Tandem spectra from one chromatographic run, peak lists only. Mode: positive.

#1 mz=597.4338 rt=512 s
85.1164 118
115.0767 115
117.0906 157
137.0791 130
147.1225 109
166.1312 181
175.1301 142
223.1378 97
262.2650 100
265.1836 106
280.2624 118
282.2824 677
295.1890 133
296.2539 169
309.2047 100
317.1773 115
325.3226 188
326.3213 230
343.3328 175
562.5422 100
577.5363 103
579.5538 121
580.5519 142
590.8425 97
593.4446 154
593.9492 1185
594.0654 115
594.3943 127
594.4471 638
595.3120 136
595.4378 378
595.5363 420
597.4348 10000

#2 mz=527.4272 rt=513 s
115.9641 334
134.0781 484
135.1170 317
139.1141 401
153.1306 634
175.1319 551
197.1163 334
209.1597 434
230.1925 384
237.2162 534
241.1629 367
243.1852 518
255.1896 384
255.2373 334
258.1108 334
261.1494 384
265.2043 484
282.2733 417
283.2829 334
285.0750 334
287.2025 351
310.3181 801
335.1652 518
360.0159 317
410.3483 334
413.3746 334
446.4532 334
507.4165 584
522.5535 434
524.2679 451
524.3635 1252
524.6044 568
525.3707 451
525.4047 1102
525.4332 1035
527.4310 10000

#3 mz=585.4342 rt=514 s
108.0846 302
113.1360 668
117.0923 851
179.1023 442
195.1719 302
209.0757 302
233.1689 539
245.9296 345
263.2354 302
274.1819 410
281.2968 442
282.2859 571
284.2462 334
303.1872 302
311.3267 377
311.3514 442
329.9529 334
369.3792 690
371.2417 377
411.3618 646
419.0892 312
429.2911 420
431.3082 388
475.9869 420
540.4459 388
557.7883 302
558.0109 1121
558.0881 367
559.0327 388
563.3608 312
570.5204 323
582.4278 420
582.6856 345
583.3658 302
583.4505 1078
585.4323 10000

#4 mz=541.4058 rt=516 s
127.0845 599
137.1337 654
148.0936 681
183.1044 899
186.1185 599
191.1771 572
207.2099 627
213.1273 572
217.1057 572
217.1572 790
227.1838 599
237.1556 1444
238.1795 763
239.1442 572
248.8664 572
255.1724 1444
256.2620 845
262.1997 654
283.2349 599
284.2741 545
291.1442 654
405.2357 790
409.3566 654
440.4172 599
461.3192 599
499.3332 927
506.4107 709
523.4100 763
525.2906 681
538.3687 1090
538.4993 763
538.8792 654
539.2640 599
539.3082 735
539.4456 3706
541.4100 10000

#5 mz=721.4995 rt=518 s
137.1083 804
155.0653 735
184.0769 1379
209.0081 575
223.1221 621
234.1213 782
243.1266 575
254.2559 759
283.1626 667
299.2163 621
310.3100 621
312.3106 575
315.8696 621
318.2063 621
323.0775 920
324.0970 759
373.2390 804
374.2624 828
394.3279 897
417.2341 989
441.2538 575
471.3253 621
537.4885 782
549.2903 598
563.4694 575
609.3699 1288
609.4021 1080
618.3450 598
629.5009 782
705.5031 759
718.5233 2023
718.5743 690
718.6476 644
719.5069 2161
719.6039 942
721.4967 10000

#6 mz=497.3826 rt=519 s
119.0873 906
121.0946 846
128.0625 997
135.1112 786
143.0036 665
153.1315 815
153.1647 634
221.1125 815
243.1752 604
245.1549 906
269.1581 574
270.2348 544
282.2470 574
331.1901 755
332.1208 725
341.2825 786
350.0616 725
368.3172 544
403.3160 786
404.2129 1027
431.3242 634
439.3606 574
464.4300 725
476.4109 604
478.3815 634
478.5478 544
481.3014 604
494.3382 665
494.4531 846
494.5005 634
494.5716 1752
495.2401 1027
495.4034 1420
495.5477 755
495.5720 665
497.3770 10000

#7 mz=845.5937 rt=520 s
137.0623 152
139.0360 156
206.1358 123
233.1713 127
243.1592 173
256.2170 118
263.2409 131
267.1772 135
273.1973 254
293.1247 118
303.2019 127
379.2126 131
389.2509 148
431.7603 123
457.9295 123
467.3566 144
533.3877 140
555.4448 123
682.4639 118
700.0412 127
765.5061 165
792.8730 127
840.7717 156
841.5682 342
841.6467 440
842.1086 469
842.6047 846
842.6725 135
843.0699 237
843.1155 186
843.2297 118
843.2959 123
843.4776 131
843.5780 1526
844.0757 854
845.5906 10000

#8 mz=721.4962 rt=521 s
108.0855 577
115.0763 519
133.0856 519
135.0728 577
137.0554 942
137.1091 654
161.1167 481
224.1342 519
241.1853 673
279.0576 519
279.1333 519
285.1325 538
285.2021 1058
286.1582 538
329.2247 1808
363.2591 481
365.1700 961
365.1977 827
380.7812 615
381.7139 807
452.3682 577
457.3284 789
505.3527 1019
573.4135 500
609.3881 2443
629.5098 577
634.4344 615
685.7769 500
691.9694 635
717.5516 596
718.0063 500
718.4869 981
718.5151 961
719.4916 1500
719.6247 731
721.4990 10000

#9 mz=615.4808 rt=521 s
99.0814 389
162.0558 356
175.1295 518
179.1159 378
224.9111 345
228.9129 421
229.1744 335
229.9224 508
241.9419 508
243.9415 399
245.1456 345
245.9404 572
246.9296 605
247.9279 367
253.1167 335
267.9344 378
269.9385 335
287.9486 529
289.2286 345
393.3590 421
401.2625 475
411.3622 540
412.3654 508
415.9902 345
424.4237 421
428.3852 356
434.2812 356
475.9907 529
496.3252 345
540.0144 486
558.0052 508
612.4448 972
612.5308 464
613.4432 399
613.4776 681
615.4811 10000

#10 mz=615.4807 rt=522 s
99.0367 762
133.1031 635
175.1363 540
182.9669 667
185.1179 730
202.9757 476
211.1161 492
212.9161 762
227.9285 1174
245.9352 1888
247.9341 524
254.9268 476
259.1616 571
267.9442 603
282.2925 476
287.9442 682
289.9435 508
290.9450 492
298.2780 524
309.1775 540
317.1715 587
329.9534 714
331.1512 476
393.3531 1143
393.9706 920
395.2510 492
409.3623 682
411.3643 1904
413.3894 651
413.9735 714
483.3202 555
612.4678 968
612.5025 1492
613.3766 635
613.4427 1158
615.4774 10000

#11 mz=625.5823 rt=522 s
227.9250 319
245.9366 220
246.9204 201
247.9304 222
267.9409 249
269.9363 245
331.9537 370
351.9599 227
393.9689 403
413.9776 258
455.9863 292
475.9939 293
477.9902 363
540.0051 1010
558.0172 327
622.0288 10000
623.0319 2883
624.0338 501

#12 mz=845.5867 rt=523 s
97.0763 166
157.0857 166
204.1515 142
215.1595 197
221.1133 160
227.2126 197
233.1645 191
283.2777 148
312.3009 173
356.3445 179
389.2820 166
417.2393 154
417.3463 148
481.1600 185
505.3606 154
530.4564 185
547.2858 197
575.3882 154
577.3475 197
591.3550 222
598.3818 197
644.3930 154
679.4592 160
758.5102 166
764.5012 185
772.5063 148
831.5609 166
841.5762 308
842.5104 191
842.5807 425
842.6354 388
843.0696 203
843.5866 1307
844.0013 154
844.0670 1431
845.5922 10000
